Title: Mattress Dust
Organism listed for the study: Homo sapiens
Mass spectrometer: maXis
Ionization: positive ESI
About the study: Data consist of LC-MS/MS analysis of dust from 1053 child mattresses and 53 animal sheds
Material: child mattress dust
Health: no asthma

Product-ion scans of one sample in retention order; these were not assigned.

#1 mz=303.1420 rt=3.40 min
303.141,100
231.121,45
245.136,12
232.124,5
246.141,4

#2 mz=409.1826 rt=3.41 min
407.188,100
349.183,33
350.185,7

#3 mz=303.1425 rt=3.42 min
303.142,100
245.136,24
231.120,13
232.126,3
246.139,3

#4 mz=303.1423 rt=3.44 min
303.142,100
245.135,22
231.121,7

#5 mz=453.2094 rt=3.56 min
451.215,100
393.210,42
453.210,23
394.211,9

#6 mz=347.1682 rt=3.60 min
347.168,100
275.146,45
289.163,14
345.160,9
290.165,6
289.122,3

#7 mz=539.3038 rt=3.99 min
539.302,100
339.474,4

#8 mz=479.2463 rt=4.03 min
479.247,100
421.241,20
476.336,8
407.229,7
422.244,4

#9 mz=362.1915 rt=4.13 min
362.194,100
360.192,22
263.076,21
245.069,19
227.060,18
243.032,17
133.088,16
233.072,16

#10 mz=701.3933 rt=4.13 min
701.393,100
700.383,2

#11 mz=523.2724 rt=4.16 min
523.273,100
465.267,17
466.269,6
521.259,5
451.234,4

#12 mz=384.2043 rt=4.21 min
384.202,100
133.088,13
144.078,11
382.200,9

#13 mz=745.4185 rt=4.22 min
745.417,100

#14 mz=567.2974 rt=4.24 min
567.298,100
509.295,13

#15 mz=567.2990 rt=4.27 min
567.297,100
509.295,13
495.288,5

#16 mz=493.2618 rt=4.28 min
493.263,100
435.255,19
421.245,13
491.239,8
436.256,7
347.168,4
422.246,4
227.060,4

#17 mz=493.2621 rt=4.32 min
493.262,100
435.255,21
421.240,7
491.246,6
436.262,4

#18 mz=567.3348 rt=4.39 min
567.334,100
565.319,5

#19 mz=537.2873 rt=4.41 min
537.288,100
479.287,13
480.277,5
465.263,5
535.267,3

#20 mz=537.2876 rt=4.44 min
537.287,100
479.289,6
480.282,5

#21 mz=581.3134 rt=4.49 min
581.314,100
523.307,8
579.282,5
509.296,4

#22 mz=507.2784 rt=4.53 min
507.278,100
435.259,15
449.275,11
436.259,7
361.189,4
391.190,4

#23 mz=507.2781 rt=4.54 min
507.278,100
449.275,18
435.256,17
450.282,5
391.226,3
347.159,3
361.181,3

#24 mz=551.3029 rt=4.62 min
551.303,100
479.280,11
493.297,6
494.297,4

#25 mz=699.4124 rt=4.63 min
699.414,100
697.397,5

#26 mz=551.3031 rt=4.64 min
551.303,100
479.282,8
493.294,8
549.283,5
115.963,5
494.300,4
495.310,3

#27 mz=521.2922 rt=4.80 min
521.293,100
449.271,18
450.274,6
463.252,6
463.280,5

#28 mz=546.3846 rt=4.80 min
201.113,100
245.140,31
289.161,23
509.288,20

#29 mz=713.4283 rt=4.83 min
713.429,100
711.400,5

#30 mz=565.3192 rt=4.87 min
565.318,100
493.299,13
563.284,5
507.307,5
494.296,4

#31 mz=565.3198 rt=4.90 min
565.321,100
493.299,16
507.322,6
508.323,4
563.301,4

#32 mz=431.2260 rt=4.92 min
431.224,100
243.121,4

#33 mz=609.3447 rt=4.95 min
609.345,100
537.326,8
551.344,7
552.332,4

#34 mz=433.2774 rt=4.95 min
433.277,100
431.226,28

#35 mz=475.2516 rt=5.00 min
475.251,100
287.144,3

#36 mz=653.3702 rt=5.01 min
653.371,100
581.356,5
595.361,5

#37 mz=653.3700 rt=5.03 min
653.372,100
595.369,6
651.350,5
596.380,5

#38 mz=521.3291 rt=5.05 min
521.330,100
519.277,67
331.161,2

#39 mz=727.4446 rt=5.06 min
727.443,100
725.401,8

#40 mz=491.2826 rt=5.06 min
491.284,100
419.262,30
489.236,8
421.267,5

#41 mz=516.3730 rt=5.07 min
215.126,100
303.183,25
216.133,23
259.154,15
391.233,10
331.173,9
133.084,9
197.119,9

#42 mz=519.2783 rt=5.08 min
519.279,100

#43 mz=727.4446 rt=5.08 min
727.443,100
725.412,12

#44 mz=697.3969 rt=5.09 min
697.399,100
639.392,6

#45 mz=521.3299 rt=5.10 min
521.329,100
519.278,24

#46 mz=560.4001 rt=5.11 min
215.128,100
259.153,22
147.103,18
216.133,15
303.179,14
133.086,12

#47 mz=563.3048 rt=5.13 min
563.305,100
375.203,3

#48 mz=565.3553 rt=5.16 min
565.356,100
563.306,32

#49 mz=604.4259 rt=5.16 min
215.126,100
567.333,27
259.151,20
177.114,19
133.089,18
303.181,14

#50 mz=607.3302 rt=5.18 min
607.330,100
133.090,2

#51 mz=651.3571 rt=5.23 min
651.356,100
463.256,3

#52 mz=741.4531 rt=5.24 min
741.460,100

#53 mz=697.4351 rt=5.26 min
697.435,100
695.385,51

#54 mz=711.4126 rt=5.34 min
711.411,100
709.375,12

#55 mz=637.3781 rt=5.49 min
637.377,100
565.355,7

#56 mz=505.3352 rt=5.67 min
505.335,100

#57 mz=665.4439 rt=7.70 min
665.445,100
665.911,4

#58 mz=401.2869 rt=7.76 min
401.287,100
296.295,37
297.299,6

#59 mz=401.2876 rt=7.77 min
401.288,100
296.294,40
297.299,17
239.240,3

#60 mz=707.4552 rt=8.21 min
707.454,100
227.202,4

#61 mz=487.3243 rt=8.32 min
487.324,100
485.345,10
287.146,2

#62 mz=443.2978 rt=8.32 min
443.299,100
441.319,7
243.122,3

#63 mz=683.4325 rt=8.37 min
683.434,100

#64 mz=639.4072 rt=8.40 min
639.408,100
133.085,6

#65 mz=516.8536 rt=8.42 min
133.086,100
177.111,53
144.076,44
419.232,39

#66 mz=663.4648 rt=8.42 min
663.465,100
661.451,21

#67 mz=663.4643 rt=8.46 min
663.464,100
661.446,13
133.088,3

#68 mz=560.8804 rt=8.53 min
133.085,100
177.113,56
333.190,56
144.076,34

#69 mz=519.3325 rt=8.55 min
519.333,100
517.373,31
133.086,7
375.197,6
144.076,6
177.112,5
333.191,5
516.320,4
516.822,4
331.173,3

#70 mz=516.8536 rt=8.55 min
177.110,100
144.077,67
133.085,56
333.189,50
289.156,39
188.105,32
377.211,30

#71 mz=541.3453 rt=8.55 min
541.346,100
133.087,10
333.190,6
538.838,5
144.078,5
538.330,4

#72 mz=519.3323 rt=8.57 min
519.333,100
517.371,18
133.084,9
516.819,7
177.110,5
333.191,4
377.219,3
233.078,3

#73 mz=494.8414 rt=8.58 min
177.114,100
133.086,68
166.090,47
333.189,45
144.076,43
289.161,39
377.215,38
435.216,38

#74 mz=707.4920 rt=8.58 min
707.492,100
705.480,3
